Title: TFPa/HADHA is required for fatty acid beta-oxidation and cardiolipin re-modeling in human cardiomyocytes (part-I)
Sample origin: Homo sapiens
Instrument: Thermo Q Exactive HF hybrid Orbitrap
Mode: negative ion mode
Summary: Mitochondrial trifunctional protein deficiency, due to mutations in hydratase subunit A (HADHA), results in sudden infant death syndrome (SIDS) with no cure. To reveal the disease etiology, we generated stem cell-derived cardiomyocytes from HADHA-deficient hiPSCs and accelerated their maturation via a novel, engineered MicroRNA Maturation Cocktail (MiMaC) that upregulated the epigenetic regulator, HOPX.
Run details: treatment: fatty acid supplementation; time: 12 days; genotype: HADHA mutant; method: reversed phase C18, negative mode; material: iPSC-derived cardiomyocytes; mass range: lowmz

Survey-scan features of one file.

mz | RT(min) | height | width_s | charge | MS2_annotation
116.9333 | 0.03 | 1.6e6 | 9 | - |
160.8410 | 0.03 | 1.4e6 | 2 | - |
162.8382 | 0.03 | 1.3e6 | 3 | - |
123.9009 | 0.03 | 1.3e6 | 2 | - |
114.9351 | 0.05 | 3.3e6 | 3 | - |
116.9273 | 0.05 | 2.8e6 | 2 | - |
232.9752 | 0.05 | 2.7e6 | 7 | 1 |
143.9146 | 0.07 | 2.3e6 | 12 | - |
116.9273 | 0.08 | 4.4e6 | 7 | - |
134.8935 | 0.08 | 2.9e6 | 4 | - |
158.9381 | 0.08 | 1.5e6 | 4 | 1 |
134.8936 | 0.13 | 1.3e6 | 6 | - |
141.0160 | 0.22 | 2.9e6 | 2 | - |
143.9146 | 0.29 | 1.2e6 | 7 | - |
164.8384 | 0.36 | 8.9e6 | 1 | - |
162.8414 | 0.36 | 7.3e6 | 1 | - |
606.0752 | 0.36 | 1.8e6 | 2 | 1 |
255.8222 | 0.36 | 1.5e6 | 2 | - |
268.8011 | 0.36 | 1.5e6 | 1 | - |
257.8192 | 0.36 | 1.5e6 | 2 | - |
197.8074 | 0.37 | 3.1e7 | 2 | 1 |
134.8935 | 0.37 | 2.7e7 | 2 | - |
195.8104 | 0.37 | 2.4e7 | 2 | 1 |
160.8411 | 0.37 | 1.4e7 | 2 | - |
162.8382 | 0.37 | 1.3e7 | 2 | - |
136.8906 | 0.37 | 8.3e6 | 2 | - |
218.1029 | 0.37 | 6.0e6 | 1 | - |
153.8676 | 0.37 | 4.9e6 | 2 | - |
273.1280 | 0.37 | 3.9e6 | 1 | - |
201.8015 | 0.37 | 3.0e6 | 2 | - |
135.8937 | 0.37 | 3.0e6 | 2 | - |
155.8647 | 0.37 | 3.0e6 | 2 | - |
164.8352 | 0.37 | 2.5e6 | 2 | - |
243.9679 | 0.37 | 2.0e6 | 1 | - |
353.0490 | 0.37 | 1.8e6 | 2 | - |
367.2441 | 0.37 | 1.7e6 | 2 | 1 |
193.8150 | 0.37 | 1.5e6 | 2 | - |
132.8991 | 0.37 | 1.5e6 | 2 | - |
308.0989 | 0.37 | 1.4e6 | 1 | - |
203.0014 | 0.37 | 1.3e6 | 2 | 1 |
161.8414 | 0.37 | 1.3e6 | 1 | - |
174.0400 | 0.37 | 2.9e6 | 3 | - |
377.0857 | 0.37 | 1.8e6 | 3 | 1 |
215.0323 | 0.38 | 2.1e7 | 3 | - |
230.9966 | 0.38 | 8.5e6 | 2 | 1 |
217.0294 | 0.38 | 7.6e6 | 3 | 1 |
172.9906 | 0.38 | 3.7e6 | 2 | - |
187.0413 | 0.38 | 2.0e6 | 2 | - |
145.0860 | 0.38 | 2.0e6 | 3 | - |
328.9796 | 0.39 | 1.4e7 | 2 | 1 | C12H9O7S2-
159.1017 | 0.39 | 1.7e6 | 3 | 1 |
297.0798 | 0.39 | 1.4e6 | 2 | - |
325.1843 | 0.39 | 5.5e6 | 2 | - |
146.0448 | 0.39 | 5.4e6 | 3 | - |
311.1688 | 0.39 | 2.5e6 | 2 | - |
217.0479 | 0.39 | 2.2e6 | 3 | - |
124.0062 | 0.39 | 1.7e6 | 2 | - |
267.0735 | 0.39 | 1.4e6 | 3 | - |
179.0553 | 0.40 | 2.0e7 | 2 | 1 |
239.0770 | 0.40 | 1.7e7 | 2 | 1 |
391.2887 | 0.40 | 1.1e7 | 3 | 1 |
114.0548 | 0.40 | 9.3e6 | 2 | 1 |
145.0608 | 0.40 | 4.9e6 | 1 | - |
135.0301 | 0.40 | 4.2e6 | 2 | - |
180.0658 | 0.40 | 2.8e6 | 2 | - |
339.1999 | 0.40 | 2.6e6 | 2 | - |
130.0498 | 0.40 | 2.4e6 | 2 | - |
243.0621 | 0.40 | 1.6e6 | 2 | - |
214.0481 | 0.40 | 1.5e6 | 2 | - |
130.0862 | 0.41 | 1.4e7 | 3 | 1 |
181.0710 | 0.41 | 8.0e6 | 2 | - |
225.0613 | 0.41 | 6.2e6 | 2 | 1 |
187.0969 | 0.41 | 3.4e6 | 2 | 1 |
377.2729 | 0.41 | 3.0e6 | 2 | 1 |
116.0705 | 0.41 | 2.7e6 | 1 | - |
269.0880 | 0.41 | 1.6e6 | 3 | - |
141.0158 | 0.42 | 3.0e8 | 3 | 1 |
305.0231 | 0.42 | 3.7e7 | 1 | 1 |
223.0196 | 0.42 | 3.3e7 | 2 | 1 |
127.0001 | 0.42 | 3.3e7 | 4 | 1 |
387.0263 | 0.42 | 1.9e7 | 1 | - |
291.0075 | 0.42 | 1.4e7 | 1 | 1 |
373.0105 | 0.42 | 9.8e6 | 1 | - |
320.9970 | 0.42 | 9.4e6 | 2 | 1 |
168.0657 | 0.42 | 6.9e6 | 3 | - |
403.0002 | 0.42 | 6.5e6 | 1 | - |
212.0896 | 0.42 | 5.8e6 | 2 | 1 |
209.0039 | 0.42 | 5.5e6 | 2 | 1 |
485.0035 | 0.42 | 3.6e6 | 1 | - |
388.9847 | 0.42 | 3.4e6 | 1 | - |
306.9816 | 0.42 | 2.6e6 | 3 | - |
358.9949 | 0.42 | 2.4e6 | 1 | - |
470.9877 | 0.42 | 2.3e6 | 1 | - |
276.9917 | 0.42 | 2.2e6 | 2 | - |
440.9980 | 0.42 | 1.4e6 | 1 | - |
156.9899 | 0.42 | 2.0e7 | 3 | 1 |
171.1018 | 0.42 | 7.3e6 | 3 | 1 |
238.9938 | 0.42 | 2.3e6 | 3 | - |
242.1760 | 0.43 | 3.0e6 | 3 | - | C13H24NO3-
100.9324 | 0.44 | 3.2e6 | 2 | - |
142.9741 | 0.44 | 2.0e6 | 4 | - |
164.0708 | 0.44 | 2.4e6 | 3 | 1 |
112.9844 | 0.44 | 1.7e6 | 2 | - |
249.0226 | 0.45 | 6.3e6 | 2 | 1 |
121.0283 | 0.45 | 5.3e6 | 3 | 1 |
328.9796 | 0.45 | 2.2e6 | 3 | - | C12H9O7S2-
405.0110 | 0.47 | 1.3e6 | 2 | 1 |
165.9782 | 0.49 | 3.0e7 | 2 | 1 |
143.1067 | 0.52 | 3.8e6 | 2 | 1 |
339.2652 | 0.54 | 1.4e7 | 2 | 1 |
127.0001 | 0.55 | 1.7e6 | 5 | - |
169.1225 | 0.56 | 2.3e6 | 2 | 1 |
116.9273 | 0.57 | 2.3e6 | 4 | - |
100.9324 | 0.57 | 2.0e6 | 2 | - |
157.1224 | 0.57 | 2.1e7 | 2 | 1 |
158.9745 | 0.57 | 2.9e6 | 10 | - |
146.9649 | 0.57 | 1.4e6 | 13 | - |
100.9324 | 0.58 | 1.9e6 | 4 | - |
277.1809 | 0.59 | 1.7e6 | 2 | 1 |
374.2449 | 0.62 | 4.0e6 | 2 | 1 |
434.2661 | 0.62 | 3.1e6 | 2 | 1 |
116.9273 | 0.62 | 2.9e6 | 7 | - |
420.2506 | 0.62 | 2.1e6 | 2 | 1 |
100.9324 | 0.62 | 2.0e6 | 2 | - |
437.2406 | 0.62 | 1.4e6 | 2 | 1 |
171.1382 | 0.65 | 3.4e6 | 2 | 1 |
311.1687 | 0.69 | 2.8e6 | 3 | 1 |
225.1856 | 0.69 | 2.2e6 | 2 | 1 |
273.0922 | 0.70 | 1.8e6 | 2 | 1 |
239.1585 | 0.72 | 2.2e6 | 2 | - |
285.1642 | 0.72 | 1.4e6 | 2 | 1 |
354.2651 | 0.73 | 7.5e6 | 2 | 1 |
325.1843 | 0.73 | 7.2e6 | 2 | 1 | C18H29O3S-
340.2493 | 0.73 | 2.8e6 | 2 | 1 |
227.2013 | 0.73 | 2.6e6 | 2 | 1 |
356.2808 | 0.73 | 2.0e6 | 1 | 1 |
185.1540 | 0.73 | 1.9e6 | 2 | - |
271.2279 | 0.73 | 1.6e6 | 2 | - | C16H31O3-
352.2494 | 0.73 | 1.6e6 | 1 | - |
339.1999 | 0.73 | 1.2e6 | 1 | - |
100.9324 | 0.73 | 1.9e6 | 8 | - |
146.9649 | 0.79 | 1.6e6 | 5 | - |
116.9273 | 0.83 | 1.8e6 | 19 | - |
146.9649 | 0.83 | 1.6e6 | 11 | - |
100.9323 | 0.83 | 1.5e6 | 4 | - |
100.9324 | 0.93 | 1.8e6 | 3 | - |
100.9324 | 0.96 | 1.7e6 | 4 | - |
356.2808 | 0.96 | 1.6e6 | 8 | - |
253.2172 | 0.96 | 1.5e6 | 5 | 1 |
141.0161 | 1.15 | 2.9e6 | 3 | - |
100.9324 | 1.18 | 2.2e6 | 5 | - |
116.9273 | 1.18 | 1.6e6 | 4 | - |
464.2782 | 1.21 | 1.2e7 | 4 | 1 |
100.9324 | 1.24 | 2.2e6 | 5 | - |
116.9273 | 1.24 | 1.5e6 | 9 | - |
255.2329 | 1.28 | 4.3e6 | 6 | 1 |
458.3490 | 1.28 | 1.3e6 | 4 | 1 |
205.1593 | 1.32 | 4.2e6 | 4 | 1 |
554.3466 | 1.34 | 2.0e6 | 4 | 1 |
281.2486 | 1.42 | 4.9e6 | 4 | 1 |
484.3647 | 1.42 | 2.1e6 | 4 | 1 |
311.2018 | 1.44 | 5.1e6 | 4 | 1 |
227.2013 | 1.44 | 2.6e6 | 4 | 1 |
100.9324 | 1.47 | 2.4e6 | 3 | - |
100.9324 | 1.52 | 2.2e6 | 2 | - |
146.9649 | 1.55 | 1.3e6 | 2 | - |
436.2835 | 1.56 | 1.9e6 | 3 | 1 | C21H43NO6P-
253.2172 | 1.64 | 3.7e6 | 5 | 1 |
568.3624 | 1.67 | 8.6e6 | 4 | 1 |
554.3467 | 1.67 | 2.8e6 | 4 | 1 |
100.9324 | 1.70 | 2.5e6 | 4 | - |
303.2330 | 1.73 | 2.5e7 | 4 | 1 |
100.9324 | 1.76 | 2.7e6 | 4 | - |
329.1911 | 1.81 | 7.7e6 | 3 | 1 |
417.2438 | 1.82 | 1.3e6 | 4 | 1 | C28H33O3-
279.2329 | 1.85 | 5.8e6 | 4 | 1 |
158.9745 | 1.88 | 4.9e6 | 29 | - |
100.9324 | 1.88 | 2.9e6 | 3 | - |
116.9273 | 1.88 | 1.7e6 | 29 | - |
146.9649 | 1.88 | 1.6e6 | 27 | - |
437.2909 | 1.91 | 3.8e6 | 4 | 1 |
423.2755 | 1.91 | 1.5e6 | 4 | 1 |
355.2855 | 1.94 | 5.8e6 | 4 | 1 |
329.2487 | 1.98 | 2.2e6 | 4 | 1 |
100.9324 | 2.00 | 3.2e6 | 7 | - |
582.3783 | 2.05 | 1.7e6 | 4 | 1 | LPC 18:0, C26H54NO7P [M+CH3COO]-
100.9324 | 2.07 | 2.4e6 | 2 | - |
480.3098 | 2.09 | 1.6e6 | 3 | 1 |
305.2487 | 2.13 | 2.4e6 | 4 | 1 |
100.9324 | 2.14 | 2.4e6 | 2 | - |
116.9273 | 2.22 | 1.6e6 | 6 | - |
258.2517 | 2.23 | 5.5e7 | 3 | 1 |
100.9324 | 2.23 | 3.7e6 | 8 | - |
255.2329 | 2.24 | 7.1e7 | 4 | 1 |
116.9273 | 2.24 | 1.6e6 | 8 | - |
305.2487 | 2.26 | 8.3e6 | 3 | 1 |
100.9324 | 2.28 | 2.8e6 | 2 | - |
100.9324 | 2.36 | 3.5e6 | 7 | - |
389.2911 | 2.36 | 1.6e6 | 4 | 1 |
464.3147 | 2.40 | 1.7e6 | 4 | 1 | C23H47NO6P-
